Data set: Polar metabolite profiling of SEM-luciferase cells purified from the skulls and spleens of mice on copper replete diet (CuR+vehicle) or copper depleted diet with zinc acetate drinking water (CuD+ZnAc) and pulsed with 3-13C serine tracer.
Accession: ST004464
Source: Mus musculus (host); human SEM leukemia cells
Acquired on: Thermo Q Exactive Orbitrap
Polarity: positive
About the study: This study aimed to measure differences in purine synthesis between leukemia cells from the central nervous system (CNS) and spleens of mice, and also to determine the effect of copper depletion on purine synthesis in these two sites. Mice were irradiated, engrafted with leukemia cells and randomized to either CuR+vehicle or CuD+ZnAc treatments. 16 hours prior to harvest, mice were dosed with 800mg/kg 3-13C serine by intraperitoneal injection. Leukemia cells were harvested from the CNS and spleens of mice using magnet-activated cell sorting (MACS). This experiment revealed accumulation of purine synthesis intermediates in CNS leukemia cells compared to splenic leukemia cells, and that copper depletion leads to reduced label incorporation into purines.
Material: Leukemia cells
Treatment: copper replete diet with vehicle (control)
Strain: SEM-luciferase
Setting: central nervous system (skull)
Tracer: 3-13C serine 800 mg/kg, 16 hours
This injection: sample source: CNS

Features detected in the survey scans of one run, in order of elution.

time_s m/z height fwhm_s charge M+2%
441 102.091 2.3e5 25 - -
441 150.112 1.9e5 16 - -
442 205.066 1.3e6 8 - -
442 220.078 3.9e5 17 - -
442 319.050 3.7e5 10 - -
442 245.107 3.6e5 22 - -
442 317.168 3.4e5 17 - -
442 397.052 3.3e5 13 - -
442 236.108 3.2e5 6 - -
442 721.983 3.2e5 13 - -
442 208.043 3.1e5 14 - -
442 203.137 3.0e5 28 - -
442 144.029 2.9e5 10 - -
442 164.055 1.9e5 7 - -
444 232.038 1.5e6 13 - -
444 219.131 1.5e6 17 - -
444 192.086 1.3e6 9 - -
444 375.179 1.3e6 14 1 -
444 174.075 1.2e6 13 - -
444 250.086 1.1e6 13 - -
444 168.068 9.3e5 59 - -
444 214.030 8.7e5 10 - -
444 241.125 8.3e5 20 - -
444 293.088 7.3e5 15 - -
444 202.034 7.0e5 11 - -
444 308.122 6.5e5 11 - -
444 346.108 6.1e5 18 - -
444 201.086 5.1e5 13 - -
444 202.070 5.0e5 16 - -
444 156.028 5.0e5 15 - -
444 330.115 5.0e5 11 - -
444 115.038 4.9e5 16 - -
444 276.186 4.8e5 39 - -
444 277.093 4.7e5 13 - -
444 239.135 4.4e5 25 - -
444 285.085 4.2e5 61 - -
444 344.986 4.2e5 17 - -
444 229.114 4.2e5 26 - -
444 230.023 4.2e5 11 - -
444 298.085 4.1e5 62 - -
444 168.076 4.0e5 42 - -
444 117.138 3.6e5 54 - -
444 373.189 3.4e5 17 - -
444 152.047 3.2e5 61 - -
444 196.060 3.0e5 11 - -
444 142.049 2.9e5 15 - -
444 220.115 2.9e5 17 - -
444 89.107 2.8e5 17 - -
444 202.179 2.8e5 90 - -
444 355.217 2.7e5 8 - -
444 563.077 2.5e5 8 - -
444 155.044 2.5e5 7 - -
445 291.059 8.5e5 13 - -
445 717.989 6.8e5 15 - -
445 146.044 6.0e5 13 - -
445 225.069 6.0e5 11 - -
445 336.312 5.1e5 45 - -
445 250.982 4.1e5 24 - -
445 357.065 3.4e5 11 - -
445 278.078 3.2e5 16 - -
445 347.042 2.7e5 8 - -
445 194.084 2.6e5 23 - -
445 185.055 2.4e5 10 - -
446 128.070 4.5e5 21 - -
446 293.075 3.8e5 14 - -
446 413.983 3.6e5 9 - -
446 216.084 2.7e5 23 - -
446 197.044 2.6e5 11 - -
447 81.033 5.1e5 11 - -
447 260.164 3.1e5 11 - -
447 170.117 3.0e5 80 - -
447 168.065 2.6e5 83 - -
448 345.029 1.3e6 13 - -
448 207.074 1.1e6 11 - -
448 328.100 6.5e5 23 - -
448 190.034 5.3e5 13 - -
448 261.053 5.2e5 16 - -
448 342.989 5.1e5 19 - -
448 342.087 4.7e5 10 - -
448 147.028 4.2e5 10 - -
448 330.044 3.5e5 6 - -
448 430.204 3.2e5 14 - -
448 340.992 2.8e5 9 - -
448 154.049 2.6e5 47 - -
448 286.103 2.5e5 6 - -
448 183.076 2.2e5 11 - -
448 150.026 2.2e5 34 - -
449 287.034 1.4e6 21 - -
449 314.073 1.3e6 15 - -
449 210.059 1.1e6 14 - -
449 118.079 9.5e5 8 - -
449 90.091 7.6e5 26 - -
449 209.075 6.8e5 14 - -
449 177.039 5.2e5 22 - -
449 289.045 3.8e5 16 - -
449 402.111 3.4e5 8 - -
449 872.049 3.4e5 6 - -
449 329.131 3.4e5 13 - -
449 440.917 3.2e5 13 - -
449 378.097 3.0e5 9 - -
449 143.033 2.7e5 9 - -
449 152.070 2.7e5 80 - -
449 213.085 2.5e5 8 - -
449 111.007 2.4e5 9 - -
449 114.115 2.3e5 5 - -
450 122.096 1.1e6 62 - -
450 203.055 5.4e5 15 - -
450 339.032 4.3e5 17 - -
450 230.042 3.6e5 19 - -
450 344.092 3.4e5 14 - -
450 164.029 2.9e5 6 - -
450 220.098 2.6e5 13 - -
452 181.037 8.3e5 24 - -
452 132.060 7.0e5 8 - -
452 178.070 5.6e5 21 - -
452 145.169 3.9e5 55 - -
453 275.088 8.3e5 14 - -
453 117.138 4.7e5 6 - -
453 410.051 2.9e5 15 - -
454 230.182 1.2e6 13 - -
454 389.037 1.0e6 25 - -
454 178.122 8.2e5 13 - -
454 115.123 8.2e5 112 - -
454 84.044 6.2e5 19 - -
454 723.019 3.6e5 15 - -
455 554.023 1.4e6 16 1 -
455 411.099 1.2e6 10 - -
455 605.027 9.7e5 23 - -
455 550.028 8.4e5 16 - -
455 332.081 7.7e5 13 - -
455 719.986 6.0e5 21 - -
455 874.042 4.4e5 8 - -
455 79.671 4.1e5 17 - -
455 78.785 3.9e5 17 - -
455 78.784 3.7e5 10 - -
455 234.036 3.2e5 11 - -
456 721.022 1.5e6 25 - -
456 503.020 1.3e6 25 - -
456 552.025 1.1e6 21 - -
456 134.083 8.6e5 17 - -
456 607.024 7.3e5 24 - -
456 289.031 7.1e5 16 - -
456 397.023 3.9e5 21 - -
457 86.096 7.8e5 17 - -
457 79.229 7.1e5 25 - -
457 662.026 7.1e5 18 - -
457 87.055 5.1e5 18 - -
457 79.449 5.0e5 21 - -
457 609.021 4.9e5 17 - -
457 256.075 4.2e5 11 - -
457 375.073 4.0e5 9 - -
458 495.033 1.5e6 19 - -
458 660.028 9.6e5 23 - -
458 658.032 7.8e5 18 - -
458 551.026 6.4e5 19 - -
458 91.713 5.7e5 11 - -
460 450.022 1.4e6 25 - -
460 395.025 1.2e6 23 - -
460 115.050 1.2e6 21 - -
460 158.164 7.6e5 92 - -
460 79.451 5.1e5 23 - -
460 125.070 4.7e5 25 - -
460 79.672 3.6e5 19 - -
461 157.073 1.6e6 19 - -
461 258.128 1.4e6 18 - -
461 262.095 1.2e6 16 - -
461 72.055 1.1e6 17 - -
461 122.069 1.0e6 11 - -
461 499.186 9.3e5 11 - -
461 553.024 8.8e5 23 - -
461 291.002 8.2e5 9 - -
461 344.025 7.6e5 22 - -
461 323.967 6.8e5 17 - -
461 311.105 6.6e5 11 - -
461 87.079 6.3e5 18 - -
461 79.006 6.0e5 21 - -
461 441.106 5.6e5 9 - -
461 79.227 5.5e5 24 - -
461 166.062 4.9e5 13 - -
461 359.941 4.9e5 5 - -
461 452.018 4.1e5 18 - -
461 460.177 3.9e5 9 - -
462 376.101 1.0e6 11 - -
462 237.092 9.7e5 14 - -
462 176.091 6.0e5 14 - -
462 79.007 5.7e5 25 - -
462 247.967 5.4e5 26 - -
463 84.044 1.6e6 11 - -
463 442.102 1.2e6 17 - -
463 288.005 8.8e5 18 - -
463 316.085 8.0e5 7 - -
463 168.068 7.2e5 10 - -
463 323.977 6.6e5 18 - -
463 121.062 6.1e5 15 - -
463 410.051 5.1e5 9 - -
463 116.107 4.0e5 26 - -
463 139.049 3.9e5 15 - -
464 343.148 1.3e6 18 - -
464 98.984 1.1e6 11 - -
464 86.096 1.1e6 9 - -
